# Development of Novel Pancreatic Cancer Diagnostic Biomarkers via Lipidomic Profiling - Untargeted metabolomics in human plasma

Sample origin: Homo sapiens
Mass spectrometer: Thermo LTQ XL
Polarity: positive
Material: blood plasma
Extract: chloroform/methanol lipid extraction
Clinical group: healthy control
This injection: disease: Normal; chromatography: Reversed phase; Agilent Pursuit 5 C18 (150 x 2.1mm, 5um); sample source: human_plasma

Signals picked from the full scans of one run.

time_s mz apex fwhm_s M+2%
75 116.1 1.4e6 5 -
75 118.1 4.7e6 10 -
77 166.1 2.8e6 8 -
77 132.1 8.6e6 9 -
78 205.1 1.1e6 4 -
80 245.1 2.0e6 2 -
81 414.2 1.8e6 9 -
81 189.1 1.5e6 11 -
85 191.0 1.8e6 17 -
86 205.1 9.5e6 20 -
86 177.0 8.9e5 6 -
86 145.0 8.2e6 20 -
88 229.1 4.4e6 5 -
89 207.2 1.9e6 4 -
91 391.2 1.8e6 4 -
91 359.2 2.3e6 4 -
98 405.2 1.0e6 2 -
102 104.1 1.4e6 131 -
103 393.3 1.8e7 11 -
103 398.2 8.7e6 29 -
103 237.6 1.1e6 6 -
103 376.3 3.3e7 9 -
105 394.3 3.8e6 11 -
105 61.1 1.2e7 119 -
108 121.1 4.2e7 155 -
108 293.1 7.4e6 57 -
108 79.1 4.8e6 60 -
108 315.1 4.0e6 68 -
112 331.0 4.9e5 8 -
115 294.1 5.7e5 35 -
118 286.1 1.3e6 9 -
119 195.0 5.7e5 53 -
121 317.2 6.2e5 4 -
125 316.2 1.4e6 10 -
126 122.1 3.0e6 154 -
126 62.1 4.7e5 13 -
129 392.3 7.3e5 8 -
129 409.3 4.3e5 2 -
133 103.1 1.9e7 155 -
133 83.0 5.1e5 32 -
133 199.2 4.8e5 30 -
141 185.1 3.9e5 6 -
145 251.1 4.4e5 3 -
150 135.1 1.3e6 131 -
150 149.1 4.8e5 40 -
152 219.2 4.7e5 3 -
153 62.1 4.2e5 13 -
156 157.1 6.2e5 57 -
161 274.3 6.7e5 8 -
164 199.2 4.2e5 3 -
170 288.3 3.4e6 12 -
172 313.1 8.3e5 4 -
173 259.2 1.3e7 8 -
173 276.2 1.2e6 7 -
173 185.1 1.1e6 9 -
173 281.2 4.7e6 7 -
175 301.1 2.2e6 7 -
176 279.2 5.7e6 7 -
176 149.0 9.0e5 5 -
176 205.1 1.7e6 6 -
179 145.0 5.4e5 13 -
183 393.3 3.0e7 6 3
183 415.3 1.9e6 6 -
183 200.2 7.7e5 3 -
191 288.3 2.5e6 9 -
191 290.3 3.5e6 8 -
196 199.2 7.7e6 5 -
196 287.2 6.7e6 5 -
196 304.2 4.9e6 5 -
196 309.2 4.5e6 5 -
197 111.1 1.5e6 5 -
201 370.3 4.8e5 6 -
202 329.3 6.0e5 4 -
202 157.1 4.6e5 18 -
206 185.1 3.7e5 17 -
206 149.1 3.1e5 3 -
209 468.3 2.3e6 5 -
209 542.3 7.1e5 4 -
209 490.3 5.4e5 3 -
210 285.2 3.7e5 2 -
212 260.2 6.0e5 39 -
212 518.3 4.3e5 3 -
215 316.3 6.9e5 17 -
216 494.3 3.0e6 5 -
216 195.0 4.6e5 25 -
216 516.3 5.0e5 3 -
217 380.3 8.7e5 5 -
220 228.2 1.2e6 4 -
223 568.3 1.1e6 4 -
224 482.3 7.9e5 4 -
224 544.3 3.2e6 4 -
227 520.3 1.2e7 6 5
227 200.2 1.1e6 5 -
228 542.3 1.0e6 6 -
232 195.0 4.7e5 12 -
233 281.2 5.1e5 7 -
233 199.2 3.4e5 5 -
234 316.3 1.2e6 7 -
235 546.4 4.8e5 3 -
236 496.3 2.2e7 3 -
238 115.2 4.0e5 3 -
239 496.3 3.3e7 4 4
239 991.7 3.3e5 2 -
239 62.1 2.9e5 6 -
240 518.3 1.6e6 12 -
243 242.2 7.7e5 3 -
244 522.4 1.2e7 5 4
244 544.3 9.3e5 5 -
248 214.3 8.7e5 7 -
249 480.3 2.3e6 4 -
250 256.3 8.0e6 4 -
250 278.2 8.5e5 2 -
252 365.3 7.4e5 7 -
253 510.4 2.9e6 4 -
253 325.3 2.4e6 14 -
253 343.3 1.5e6 13 -
253 331.3 9.3e5 15 -
253 348.3 8.7e5 16 -
254 353.3 1.1e6 15 -
255 482.4 2.6e6 4 -
256 228.2 1.5e7 5 -
256 282.3 6.3e6 3 -
256 269.2 1.7e6 4 -
259 346.3 1.6e6 4 -
259 508.4 9.2e5 3 -
260 281.2 4.5e5 5 -
261 242.2 8.6e5 2 -
262 283.3 5.9e6 2 -
262 230.2 2.3e6 7 -
262 316.3 1.1e6 4 -
262 318.3 7.1e5 4 -
263 546.3 3.2e6 4 -
264 524.4 1.1e7 7 -
268 104.1 5.7e5 14 -
270 316.3 7.9e5 10 -
271 228.2 1.1e6 3 -
272 242.2 2.7e6 4 -
272 270.3 6.8e6 4 -
272 292.3 4.6e5 2 -
274 334.3 6.0e5 3 -
275 281.2 4.3e5 9 -
278 306.3 8.2e6 3 -
278 381.3 2.0e6 3 -
278 315.1 1.3e6 6 -
278 284.3 7.8e6 3 -
278 413.3 7.6e6 5 -
279 391.3 1.6e7 5 -
281 332.3 6.8e6 3 -
281 293.1 1.9e6 18 -
281 473.3 1.6e6 3 -
282 310.3 1.5e7 3 -
282 371.3 2.8e6 4 -
282 376.3 1.1e6 2 -
284 312.3 2.1e6 3 -
285 256.3 2.1e7 5 -
285 299.3 4.0e5 3 -
288 199.2 5.3e5 8 -
289 336.3 1.7e6 4 -
290 311.3 2.9e6 4 -
295 325.3 4.1e5 5 -
295 324.3 6.6e5 4 -
295 230.2 3.4e5 14 -
300 270.3 5.1e6 8 -
300 419.3 3.0e5 6 -
300 195.0 4.0e5 20 -
301 298.3 9.4e6 4 -
301 320.3 1.4e6 4 -
303 282.3 3.9e5 2 -
304 209.1 2.8e5 14 -
304 281.2 5.3e5 16 -
305 135.1 5.5e5 22 -
305 312.3 8.4e5 5 -
305 315.1 7.8e5 3 -
307 697.7 1.0e6 5 -
307 360.3 1.1e7 6 -
308 338.3 3.2e7 6 -
308 675.7 1.6e6 5 -
309 435.4 1.3e7 5 -
309 457.3 2.1e6 6 -
309 323.2 1.1e6 4 -
314 340.4 4.5e6 4 -
314 362.3 1.0e6 3 -
314 424.3 6.7e5 11 -
315 315.1 2.2e6 3 -
316 284.3 3.9e7 4 2
317 368.4 4.2e5 3 -
320 298.3 1.8e6 5 -
321 338.3 3.3e5 3 -
323 135.1 6.1e5 54 -
323 281.2 5.6e5 34 -
323 260.2 4.1e5 48 -
323 104.1 4.0e5 20 -
323 185.1 2.6e5 9 -
324 157.1 3.1e5 17 -
329 391.3 3.8e5 19 -
330 308.3 6.8e5 4 -
332 372.3 1.2e6 11 -
332 298.3 1.1e6 4 -
332 466.5 7.7e5 21 -
332 209.1 6.0e5 29 -
332 244.3 3.2e5 11 -
332 195.0 4.6e5 51 -
334 312.3 6.7e5 5 -
334 429.4 1.8e6 5 -
337 396.4 1.4e6 6 -
337 340.4 2.3e6 4 -
339 366.4 1.8e6 4 -
339 326.3 4.2e5 2 -
343 675.5 1.9e6 5 -
345 157.1 2.3e5 25 -
345 199.2 1.8e5 7 -
349 701.6 1.6e6 6 -
349 312.3 5.0e5 5 -
351 396.4 4.7e5 5 -
355 442.4 4.8e5 6 -
355 391.3 1.6e5 3 -
356 315.1 2.0e5 10 -
356 185.1 1.9e5 28 -
356 276.2 1.6e5 6 -
359 104.1 3.4e5 42 -
359 149.1 2.4e5 34 -
359 730.5 2.3e5 4 -
359 83.0 2.2e5 15 -
359 689.6 6.6e5 6 -
363 756.5 2.0e5 6 -
367 780.5 4.8e5 7 -
371 424.4 4.2e5 5 -
371 782.6 3.6e5 7 -
372 242.3 1.3e5 4 -
374 756.5 1.5e5 5 -
375 680.5 1.4e5 3 -
375 663.5 7.5e5 5 -
377 703.6 2.6e6 5 9
377 400.3 1.8e5 7 -
377 354.4 1.2e5 3 -
381 806.6 5.9e5 7 14
385 121.1 5.2e6 5 -
385 729.6 1.7e5 5 -
385 732.5 9.3e4 2 -
385 149.1 8.8e4 11 -
387 115.2 1.2e5 3 -
388 782.6 1.0e6 6 13
391 185.1 5.9e4 6 -
392 808.6 9.1e4 5 -
395 758.6 1.3e6 8 -
397 760.6 1.5e5 8 -
397 145.8 8.1e4 5 -
402 242.3 4.4e5 10 -
403 209.1 2.1e5 12 -
403 149.1 1.1e5 7 -
403 195.0 1.9e5 11 -
404 379.4 1.2e6 7 -
405 429.4 2.0e5 6 -
412 784.6 1.4e6 5 -
413 810.6 4.1e5 5 -
413 792.6 3.3e5 5 -
414 315.1 6.6e5 4 -
414 369.3 1.9e6 4 -
414 742.6 1.4e6 5 -
415 293.1 9.4e5 11 -
415 61.1 4.0e6 9 -
415 452.5 6.1e5 9 -
416 768.6 1.6e6 4 -
416 772.6 4.5e5 6 -
417 426.4 7.6e5 9 -
418 259.2 1.5e6 22 -
418 258.3 1.4e6 11 19
418 794.6 2.9e5 3 -
418 281.2 2.4e5 3 -
418 195.0 2.1e5 6 -
421 731.6 3.0e5 5 -
423 834.6 1.6e5 5 -
426 185.1 5.6e4 3 -
427 760.6 1.0e6 7 12
434 810.6 5.1e5 6 -
437 281.2 7.9e4 3 -
441 786.6 9.0e5 10 14
451 258.3 1.4e6 9 -
451 315.1 2.1e5 8 -
451 83.0 1.5e5 17 -
453 199.2 1.3e5 19 -
458 812.6 2.9e5 11 -
464 480.5 1.3e6 6 -
465 636.6 1.8e5 4 -
466 315.1 2.1e5 17 -
466 199.2 1.4e5 3 -
467 259.3 1.9e5 9 -
469 391.3 1.7e5 7 -
469 276.2 1.7e5 9 -
471 796.6 1.9e5 6 -
474 143.0 2.2e5 7 -
475 759.6 3.5e5 8 -
475 185.1 2.8e5 8 -
475 785.6 1.4e5 4 -
476 83.0 1.5e5 15 -
482 788.6 3.7e5 10 -
488 785.6 2.1e5 12 -
492 811.7 3.6e5 10 -
499 258.3 6.9e5 46 -
501 313.3 1.8e5 6 -
502 612.6 2.5e5 7 -
502 276.2 2.1e5 23 -
502 199.2 1.7e5 39 -
506 149.1 1.9e5 65 -
507 638.6 2.8e5 12 -
509 773.7 2.9e5 8 -
513 260.2 3.5e5 50 -
513 391.3 2.6e5 44 -
513 143.0 2.4e5 12 -
517 647.5 6.9e5 9 -
519 272.3 5.1e5 27 -
519 799.7 3.5e5 8 -
523 83.0 2.6e5 12 -
526 508.5 1.4e6 11 -
531 466.5 3.4e5 7 -
532 315.1 5.0e5 27 -
538 104.1 2.0e5 21 -
543 813.7 3.3e5 25 -
543 787.7 3.0e5 13 -
553 143.0 2.9e5 31 -
558 171.1 1.8e5 21 -
563 463.4 5.8e5 10 -
567 104.1 1.7e5 4 -
572 391.3 2.6e5 39 -
572 276.2 2.3e5 18 -
572 294.1 2.1e5 8 -
574 195.0 3.5e5 359 -
574 688.6 1.9e5 9 -
583 801.7 2.6e5 7 -
587 171.1 2.0e5 17 -
594 293.1 1.9e6 68 -
595 315.1 7.8e5 38 -
603 536.6 5.4e5 12 -
607 270.3 3.4e6 25 -
607 258.3 6.7e5 65 -
614 494.5 4.1e5 7 -
619 286.3 8.7e6 21 -
629 815.7 2.9e5 7 -
633 494.6 7.0e5 36 -
648 171.1 2.3e5 5 -
687 848.8 2.0e5 7 -
708 391.3 2.0e5 28 -
719 115.0 2.1e5 6 -
720 522.6 6.0e5 10 -
720 544.5 2.3e5 2 -
725 227.0 2.5e5 20 -
734 115.0 2.1e5 28 -
736 282.2 1.9e5 11 -
746 874.8 2.1e5 15 -
757 367.3 3.0e5 14 -
757 369.3 2.3e5 3 -
764 282.2 1.8e5 5 -
769 260.2 2.9e5 164 -
769 391.3 1.9e5 4 -
769 157.1 6.4e5 222 -
769 282.2 2.0e5 8 -
779 157.1 6.2e5 10 -
787 695.6 2.7e5 35 -
793 690.6 3.1e5 34 -
802 157.1 7.0e5 25 -
802 260.2 2.2e5 9 -
806 115.0 2.3e5 60 -
808 157.1 6.9e5 5 -
810 157.1 6.6e5 3 -
810 282.2 2.4e5 72 -
810 260.2 2.1e5 5 -
815 91.0 2.3e5 28 -
817 157.1 7.1e5 14 -
827 157.1 6.6e5 3 -
842 369.3 8.1e5 32 -
847 645.6 2.9e5 38 -
859 533.5 1.1e6 15 -
859 550.6 3.6e5 13 -
859 260.2 2.8e5 212 -
865 410.5 2.5e5 12 -
870 157.1 7.0e5 43 -
873 157.1 6.9e5 3 -
873 353.3 2.2e5 13 -
873 391.3 2.0e5 14 -
878 157.1 7.1e5 3 -
885 282.2 2.4e5 36 -
914 370.4 2.2e5 14 -
923 369.3 7.9e5 55 -
923 157.1 5.0e5 6 -
930 157.1 5.2e5 4 -
934 157.1 6.6e5 6 -
938 157.1 6.4e5 6 -
938 282.2 2.8e5 95 -
941 671.6 4.1e5 72 -
941 666.6 3.5e5 67 -
944 157.1 6.4e5 3 -
948 157.1 6.9e5 84 -
948 227.0 5.9e5 67 -
950 101.0 2.5e5 81 -
963 209.1 9.1e5 492 -
963 159.0 4.2e5 85 -
963 91.0 3.0e5 42 -
972 185.1 8.7e5 340 -
972 143.0 6.2e5 337 -
986 91.0 1.9e5 10 -
